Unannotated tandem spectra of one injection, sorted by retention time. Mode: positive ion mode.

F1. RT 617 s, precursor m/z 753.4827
productMz: [617.507, 618.509, 619.514, 158.963]
ab: [999, 293, 110, 42]

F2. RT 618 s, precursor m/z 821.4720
productMz: [158.963, 226.951, 617.511, 618.509, 618.469, 619.508, 617.426, 819.620, 159.971, 818.589]
ab: [999, 715, 299, 148, 95, 78, 72, 54, 50, 46]

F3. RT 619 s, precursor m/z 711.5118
productMz: [643.524, 644.529, 645.534, 643.411, 327.233]
ab: [999, 407, 105, 82, 41]

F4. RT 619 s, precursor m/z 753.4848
productMz: [617.508, 618.519, 619.525, 618.439, 619.489, 158.967, 135.004, 619.438]
ab: [999, 517, 117, 93, 67, 60, 58, 48]

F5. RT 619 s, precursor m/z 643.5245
productMz: [643.523, 361.270, 333.238, 641.502, 641.540, 331.217, 359.242, 437.174, 205.124, 358.236, 188.843, 175.150]
ab: [999, 204, 138, 99, 75, 68, 56, 47, 46, 45, 38, 36]

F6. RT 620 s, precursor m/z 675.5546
productMz: [391.281, 209.111, 675.553, 392.282, 200.953, 291.186, 237.141, 419.320, 210.115, 391.194, 617.501, 292.193, 134.992, 673.520, 393.283, 200.921, 249.155, 326.267, 349.206, 349.235, 177.131, 243.207]
ab: [999, 995, 440, 309, 226, 211, 149, 121, 85, 83, 80, 78, 70, 63, 55, 54, 52, 46, 45, 45, 42, 42]

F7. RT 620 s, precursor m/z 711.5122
productMz: [643.525, 644.528, 645.534, 327.226]
ab: [999, 473, 114, 60]

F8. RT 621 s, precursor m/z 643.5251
productMz: [643.523, 641.510, 361.271, 333.237, 333.209, 359.245, 331.216, 641.469, 640.528, 360.262, 358.228]
ab: [999, 120, 93, 89, 51, 47, 46, 42, 38, 34, 33]

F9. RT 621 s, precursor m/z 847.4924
productMz: [158.961, 226.949, 845.612, 643.523, 297.095, 279.083, 644.537, 785.598, 227.955, 844.666, 233.076, 845.443, 561.333, 234.085, 844.619, 251.091, 643.423, 786.594, 207.097, 280.077, 297.038, 843.666]
ab: [999, 711, 517, 383, 303, 227, 136, 96, 82, 82, 78, 71, 64, 61, 60, 55, 48, 46, 46, 44, 44, 43]

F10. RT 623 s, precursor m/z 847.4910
productMz: [158.963, 226.949, 845.610, 297.092, 279.081, 643.535, 844.646, 643.482, 844.609, 786.579, 785.595, 644.497, 845.465, 298.098, 733.511, 843.599, 261.076, 251.078, 233.082, 645.531, 207.089, 159.969]
ab: [999, 533, 483, 307, 178, 151, 117, 112, 102, 93, 87, 85, 83, 79, 76, 76, 67, 66, 62, 60, 56, 55]

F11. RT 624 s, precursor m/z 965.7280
productMz: [965.725, 226.947, 158.962, 216.914, 962.678, 295.098, 204.983, 685.426, 243.941]
ab: [999, 116, 73, 68, 46, 41, 39, 38, 33]

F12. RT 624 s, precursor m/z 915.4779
productMz: [226.948, 158.961, 294.940, 227.946, 913.684, 911.718, 912.653, 911.640]
ab: [999, 370, 106, 59, 54, 54, 53, 50]

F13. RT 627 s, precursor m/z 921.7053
productMz: [921.707, 226.946, 158.962, 216.920, 189.114, 917.711, 309.286, 613.477, 919.747, 918.655, 317.175, 378.927, 641.430, 644.530, 200.951, 135.008, 917.608]
ab: [999, 178, 95, 58, 57, 49, 48, 44, 43, 39, 38, 37, 37, 36, 34, 34, 33]

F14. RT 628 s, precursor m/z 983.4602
productMz: [226.950, 158.962, 294.935, 981.747, 981.682]
ab: [999, 327, 109, 60, 50]

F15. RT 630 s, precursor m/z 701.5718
productMz: [226.951, 158.961, 317.212, 631.518, 227.948, 391.272, 362.928, 294.942, 158.886, 430.916, 237.137, 363.212, 363.257, 698.621]
ab: [999, 206, 146, 67, 62, 59, 48, 47, 47, 43, 42, 42, 41, 40]

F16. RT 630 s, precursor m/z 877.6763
productMz: [877.669, 216.921, 226.948, 336.917, 643.528, 362.933, 874.628, 158.959, 200.949, 875.649, 410.311, 317.196, 874.735, 354.889, 190.979, 200.890, 647.494, 873.604]
ab: [999, 267, 209, 134, 116, 96, 89, 79, 69, 69, 58, 56, 53, 51, 51, 50, 49, 49]

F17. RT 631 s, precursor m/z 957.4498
productMz: [226.950, 158.962, 955.733, 226.914, 294.925, 954.746, 200.950, 294.893, 954.689, 249.105, 248.135, 362.930, 617.489]
ab: [999, 236, 177, 125, 65, 65, 51, 49, 48, 42, 42, 41, 41]

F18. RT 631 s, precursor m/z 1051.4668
productMz: [226.950, 362.924, 294.944, 158.963, 216.902, 294.903, 438.924, 200.957, 430.907]
ab: [999, 125, 121, 115, 52, 48, 47, 45, 45]

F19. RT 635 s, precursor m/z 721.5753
productMz: [353.227, 226.949, 354.235, 719.553, 354.207, 174.950, 351.203, 244.985, 243.937, 335.215, 200.956, 719.609, 158.955, 270.943, 175.142, 355.225, 685.438, 311.931]
ab: [999, 222, 108, 105, 104, 90, 79, 74, 64, 56, 54, 54, 51, 46, 43, 43, 41, 40]

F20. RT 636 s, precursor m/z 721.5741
productMz: [353.229, 721.573, 226.953, 244.977, 354.230, 685.441, 243.936, 352.207, 245.983, 719.553, 335.221, 135.116, 234.218, 270.967, 719.637, 136.006]
ab: [999, 599, 374, 149, 126, 102, 95, 93, 86, 68, 53, 50, 50, 50, 50, 47]

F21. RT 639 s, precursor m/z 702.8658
productMz: [226.950, 158.962, 362.928, 227.953]
ab: [999, 292, 113, 64]

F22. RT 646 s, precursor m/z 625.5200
productMz: [343.258, 622.028, 226.950, 344.267, 216.921, 158.964, 200.952, 623.039, 345.267, 151.149, 134.996, 352.897, 289.946, 218.915, 623.405, 346.288, 267.943, 621.900, 539.995, 315.224, 331.953, 540.040]
ab: [999, 399, 352, 306, 250, 174, 146, 144, 140, 79, 77, 69, 60, 55, 54, 53, 52, 52, 51, 50, 49, 48]

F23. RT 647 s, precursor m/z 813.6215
productMz: [813.617, 531.366, 270.980, 200.952, 226.950, 211.087, 336.920, 810.585, 625.509, 532.369, 404.911, 577.508, 809.585, 553.350, 135.002, 603.520, 811.604, 216.912, 531.291, 212.099, 528.340, 249.107]
ab: [999, 399, 288, 263, 214, 191, 155, 124, 115, 106, 95, 88, 84, 79, 75, 75, 74, 72, 69, 67, 65, 58]

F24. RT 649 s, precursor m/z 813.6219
productMz: [813.619, 531.369, 226.950, 200.949, 270.974, 211.092, 336.933, 210.107, 809.590, 811.594, 135.002, 810.600, 158.961, 336.895, 603.521, 215.067, 604.531, 530.376, 184.076, 233.073, 743.574, 532.361]
ab: [999, 251, 236, 229, 198, 178, 140, 115, 111, 110, 94, 87, 78, 77, 69, 63, 60, 56, 54, 53, 49, 48]

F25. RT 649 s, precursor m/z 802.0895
productMz: [226.949, 158.960, 362.927, 799.621, 430.910, 294.941, 336.930, 270.977, 731.562, 394.872, 499.903, 398.921, 227.943, 216.926]
ab: [999, 228, 218, 142, 109, 92, 81, 77, 56, 56, 53, 47, 47, 45]

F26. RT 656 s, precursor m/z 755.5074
productMz: [619.521, 620.518, 226.948, 621.524, 686.610, 158.963, 619.453, 711.384, 135.005, 620.400, 622.542, 708.577, 711.345, 619.370, 460.386, 154.989]
ab: [999, 229, 145, 128, 128, 107, 106, 100, 98, 77, 68, 64, 58, 55, 47, 45]

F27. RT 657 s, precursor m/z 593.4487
productMz: [225.108, 593.448, 226.110, 227.113, 147.102]
ab: [999, 245, 164, 51, 43]

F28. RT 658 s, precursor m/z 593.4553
productMz: [225.107, 593.460, 226.117, 226.948, 215.183, 147.098, 322.984]
ab: [999, 169, 119, 64, 60, 46, 45]

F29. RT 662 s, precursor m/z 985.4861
productMz: [226.950, 158.961, 226.907, 294.945, 362.925, 982.638, 982.725, 270.976]
ab: [999, 343, 96, 75, 48, 48, 44, 41]

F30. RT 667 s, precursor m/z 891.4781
productMz: [226.949, 158.962, 888.642, 887.642, 889.676, 294.929, 776.539, 759.591, 619.441, 226.891, 158.934, 823.610, 404.906, 317.245, 270.974, 134.998, 175.036]
ab: [999, 497, 164, 147, 103, 85, 63, 61, 56, 54, 51, 50, 45, 43, 43, 42, 40]

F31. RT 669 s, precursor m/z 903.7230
productMz: [226.949, 362.925, 903.726, 430.907, 294.937, 226.900, 158.964, 498.858, 354.233, 216.928, 647.482, 227.956, 353.220, 644.425]
ab: [999, 383, 314, 239, 125, 93, 73, 64, 57, 56, 53, 49, 48, 41]

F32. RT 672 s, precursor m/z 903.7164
productMz: [226.949, 362.921, 430.916, 903.712, 498.902, 294.932, 216.925, 158.963, 270.976, 353.235, 634.876, 770.838, 901.720, 354.886, 647.417]
ab: [999, 422, 260, 192, 131, 121, 104, 104, 63, 57, 51, 45, 43, 41, 41]

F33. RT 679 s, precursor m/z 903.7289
productMz: [226.951, 362.930, 430.909, 903.736, 294.938, 158.963, 498.897, 566.882, 363.919, 837.625, 647.483]
ab: [999, 271, 238, 193, 118, 99, 76, 55, 51, 50, 47]

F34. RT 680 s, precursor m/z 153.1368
productMz: [153.135, 96.079, 125.105, 98.079]
ab: [999, 168, 143, 41]

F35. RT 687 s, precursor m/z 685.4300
productMz: [685.439, 226.941, 158.963, 620.533, 619.517, 641.580, 643.042]
ab: [999, 118, 108, 61, 54, 51, 51]

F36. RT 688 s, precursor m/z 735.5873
productMz: [367.245, 226.948, 735.580, 733.555, 158.961, 365.220, 368.247, 670.618, 670.529, 134.984, 227.953, 671.609, 366.224, 200.953, 362.920, 317.226, 670.572, 294.934, 227.058, 430.894, 671.534]
ab: [999, 720, 503, 255, 238, 221, 220, 182, 86, 75, 73, 70, 66, 64, 63, 60, 58, 56, 55, 47, 43]

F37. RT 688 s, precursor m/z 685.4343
productMz: [685.436, 226.955, 683.654, 158.953, 458.995, 313.308, 619.506, 246.990]
ab: [999, 169, 79, 66, 65, 65, 57, 55]

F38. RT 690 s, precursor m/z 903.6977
productMz: [226.948, 430.909, 362.923, 837.609, 158.961, 294.938, 498.898, 294.890, 838.633]
ab: [999, 383, 317, 125, 103, 78, 52, 48, 48]

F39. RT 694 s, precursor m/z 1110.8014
productMz: [430.910, 226.949, 566.891, 362.922, 498.906, 634.884, 702.886, 158.957, 702.843, 430.829, 430.850, 838.645, 837.619, 294.911, 294.936, 105.070, 838.876, 770.827, 634.801, 362.857, 634.330, 227.928]
ab: [999, 606, 479, 405, 283, 188, 183, 142, 142, 140, 129, 99, 95, 90, 84, 81, 80, 78, 64, 60, 59, 58]

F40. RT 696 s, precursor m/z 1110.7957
productMz: [226.949, 430.911, 362.927, 498.896, 566.888, 294.939, 634.855, 702.865, 770.822, 431.914, 362.888, 838.843, 430.847, 135.000, 363.924, 567.897, 499.903, 158.968, 838.612, 294.800, 977.808, 228.952]
ab: [999, 602, 559, 347, 235, 161, 142, 140, 127, 106, 99, 90, 86, 66, 66, 58, 51, 50, 50, 48, 48, 47]

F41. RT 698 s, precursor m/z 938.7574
productMz: [226.949, 362.927, 158.960, 294.922, 430.918, 566.890, 430.891, 226.905, 392.877, 463.200, 498.896, 134.989, 802.643, 337.237, 936.729, 465.223, 935.735, 300.873, 258.953, 188.996, 657.472, 567.181]
ab: [999, 229, 166, 145, 138, 93, 90, 84, 80, 75, 75, 74, 73, 63, 63, 62, 60, 60, 58, 56, 55, 53]

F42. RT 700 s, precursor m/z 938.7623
productMz: [226.951, 430.913, 362.922, 294.938, 158.957, 134.995, 256.961, 226.894, 566.895, 938.758, 641.522, 937.154, 584.373, 270.952, 317.203, 227.956, 935.668, 474.922, 936.706, 267.110, 459.890, 801.615]
ab: [999, 265, 243, 128, 117, 103, 98, 93, 93, 78, 61, 55, 55, 53, 53, 53, 53, 51, 51, 48, 48, 48]

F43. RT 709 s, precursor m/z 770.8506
productMz: [226.950, 158.964, 362.921, 430.922, 294.933]
ab: [999, 204, 101, 58, 50]

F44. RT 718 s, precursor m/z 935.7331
productMz: [226.950, 935.744, 430.918, 362.928, 158.961, 931.763, 392.882, 653.485, 640.497, 256.961, 655.459, 135.005, 559.040, 430.790, 933.767, 107.969, 227.952, 243.947, 325.008, 932.709, 528.362, 336.917]
ab: [999, 412, 256, 229, 185, 160, 109, 101, 100, 96, 79, 79, 75, 72, 72, 70, 68, 66, 64, 61, 60, 57]

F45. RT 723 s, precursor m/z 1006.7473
productMz: [226.949, 362.928, 430.915, 158.962, 498.898, 270.975, 1004.817, 336.920, 464.874, 256.962, 294.938, 216.930, 447.918, 474.916, 363.920, 128.954, 431.891, 439.999, 285.946, 319.922, 939.734, 937.746]
ab: [999, 279, 149, 138, 110, 101, 84, 73, 70, 68, 65, 64, 64, 62, 59, 54, 53, 53, 52, 52, 52, 51]

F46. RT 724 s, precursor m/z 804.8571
productMz: [226.950, 158.962, 362.923, 270.966, 430.902, 294.933, 265.959, 802.628, 200.915, 673.555, 176.066, 200.953, 294.902, 431.923, 802.699, 242.915, 244.967, 271.971, 298.960, 437.191, 566.885]
ab: [999, 283, 206, 137, 123, 81, 73, 70, 57, 57, 56, 52, 51, 45, 44, 42, 42, 42, 41, 41, 41]

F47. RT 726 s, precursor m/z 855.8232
productMz: [226.952, 243.940, 362.924, 158.960, 200.945, 447.907, 430.914, 311.923, 294.934, 216.932, 379.895, 244.974, 270.974, 310.923, 362.829, 446.855, 446.907, 378.921, 586.142, 284.896, 252.964]
ab: [999, 255, 215, 191, 181, 133, 103, 92, 82, 75, 66, 64, 57, 55, 50, 46, 44, 43, 42, 42, 41]

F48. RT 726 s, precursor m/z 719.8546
productMz: [226.950, 158.961, 243.946, 311.926, 362.929, 228.952, 378.917, 242.934, 107.966, 336.923, 200.937, 107.947, 362.908, 310.939, 294.921, 301.214, 310.919, 430.906, 200.968, 245.977, 159.013, 175.033]
ab: [999, 206, 160, 157, 102, 98, 83, 73, 71, 66, 64, 56, 53, 52, 51, 50, 50, 50, 48, 47, 46, 46]

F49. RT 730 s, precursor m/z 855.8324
productMz: [226.949, 158.962, 243.941, 362.930, 310.920, 200.956, 174.945, 378.911, 447.893, 243.897, 379.903, 362.797, 446.907, 430.917, 379.929, 242.942, 244.979, 336.906, 446.828, 294.920, 275.900, 312.949]
ab: [999, 361, 295, 252, 187, 181, 151, 129, 106, 99, 95, 92, 92, 91, 82, 81, 80, 58, 58, 57, 56, 53]

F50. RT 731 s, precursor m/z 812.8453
productMz: [200.950, 336.926, 184.069, 226.952, 158.962, 270.973, 404.904, 135.001, 336.846, 540.879, 362.917, 378.917, 268.937, 216.925, 430.921, 201.950, 472.895, 225.948, 208.004, 294.947, 447.863, 338.937]
ab: [999, 659, 360, 342, 205, 176, 129, 107, 106, 96, 93, 93, 90, 85, 84, 77, 72, 66, 61, 59, 59, 54]

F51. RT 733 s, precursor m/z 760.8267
productMz: [226.950, 216.921, 158.966, 184.069, 352.892, 420.893, 362.922, 200.953, 218.914, 354.879, 294.935, 404.908, 336.922, 284.919]
ab: [999, 330, 211, 148, 135, 118, 109, 99, 89, 75, 71, 52, 46, 44]

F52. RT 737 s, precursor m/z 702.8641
productMz: [226.950, 184.072, 158.963, 362.922, 430.912]
ab: [999, 258, 176, 102, 48]

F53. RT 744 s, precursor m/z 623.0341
productMz: [540.005, 623.030, 477.983, 475.995, 558.013, 455.990, 415.976, 393.974, 541.010, 331.954, 351.959, 413.971, 457.988, 373.966, 287.942, 168.003, 416.970, 309.954, 290.924, 332.941, 204.968, 289.942]
ab: [999, 895, 366, 288, 243, 201, 177, 170, 167, 162, 145, 113, 96, 86, 85, 78, 70, 68, 64, 63, 61, 61]

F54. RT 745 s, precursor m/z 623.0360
productMz: [540.006, 623.038, 477.991, 558.015, 393.972, 413.976, 475.994, 455.988, 415.968, 351.959, 289.945, 457.981, 541.003, 290.932, 291.943, 331.950, 354.942, 269.938, 204.975, 478.985, 353.957, 352.947]
ab: [999, 795, 380, 334, 250, 184, 165, 146, 139, 114, 98, 89, 88, 86, 69, 62, 59, 58, 58, 52, 49, 47]

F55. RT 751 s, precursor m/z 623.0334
productMz: [540.008, 623.031, 558.019, 477.992, 475.990, 393.970, 455.985, 415.972, 541.008, 413.973, 331.949, 351.959, 457.980, 290.924, 289.944, 291.939, 395.968, 125.989, 329.954, 353.951, 287.948, 333.950]
ab: [999, 948, 471, 430, 322, 263, 254, 217, 180, 160, 122, 99, 89, 84, 83, 82, 70, 66, 63, 62, 62, 56]

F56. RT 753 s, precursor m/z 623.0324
productMz: [540.007, 623.032, 477.989, 558.020, 475.992, 455.987, 393.968, 413.978, 415.972, 331.953, 541.008, 351.962, 289.943, 457.983, 373.964, 333.944, 478.986, 395.969, 353.956, 245.935, 329.961, 292.917]
ab: [999, 817, 435, 343, 275, 229, 223, 186, 159, 133, 125, 98, 94, 83, 76, 69, 67, 55, 53, 50, 50, 47]

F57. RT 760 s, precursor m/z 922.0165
productMz: [922.016, 790.015, 705.983, 129.094, 404.828, 150.007, 291.179]
ab: [999, 61, 55, 45, 44, 44, 44]

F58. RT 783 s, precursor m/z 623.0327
productMz: [540.005, 623.031, 558.015, 477.992, 393.972, 475.991, 455.986, 413.978, 415.973, 331.948, 351.960, 541.008, 289.943, 478.989, 457.975, 291.936, 353.955, 125.990, 333.943, 290.924]
ab: [999, 888, 351, 342, 201, 191, 181, 161, 136, 109, 102, 97, 72, 64, 61, 48, 47, 47, 41, 41]

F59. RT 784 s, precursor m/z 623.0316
productMz: [540.007, 623.033, 477.988, 558.019, 475.996, 455.986, 393.970, 415.971, 413.975, 541.008, 331.956, 351.961, 289.945, 287.949, 457.980, 478.986, 291.937, 269.935, 373.964, 125.990, 290.926, 353.958]
ab: [999, 782, 385, 285, 244, 206, 187, 145, 140, 135, 131, 100, 91, 67, 62, 59, 59, 54, 51, 49, 49, 46]

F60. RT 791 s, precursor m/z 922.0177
productMz: [922.013, 644.011, 135.003]
ab: [999, 38, 36]

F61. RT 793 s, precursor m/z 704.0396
productMz: [644.012, 643.957, 645.023, 643.901, 621.991, 601.996, 603.013]
ab: [999, 209, 159, 89, 76, 71, 46]

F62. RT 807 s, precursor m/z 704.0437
productMz: [644.019, 602.032, 645.017, 439.941, 701.008]
ab: [999, 113, 102, 60, 53]

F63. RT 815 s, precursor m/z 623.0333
productMz: [623.032, 540.005, 477.989, 558.019, 475.996, 393.972, 455.987, 415.969, 413.977, 331.953, 541.007, 351.958, 289.939, 373.966, 457.979, 478.987, 287.945, 559.021, 311.943, 395.966, 391.975, 353.956]
ab: [999, 945, 431, 349, 290, 218, 198, 155, 142, 138, 117, 96, 80, 65, 59, 56, 52, 49, 49, 49, 47, 47]

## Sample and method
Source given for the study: animalia
MS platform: maXis
Preparation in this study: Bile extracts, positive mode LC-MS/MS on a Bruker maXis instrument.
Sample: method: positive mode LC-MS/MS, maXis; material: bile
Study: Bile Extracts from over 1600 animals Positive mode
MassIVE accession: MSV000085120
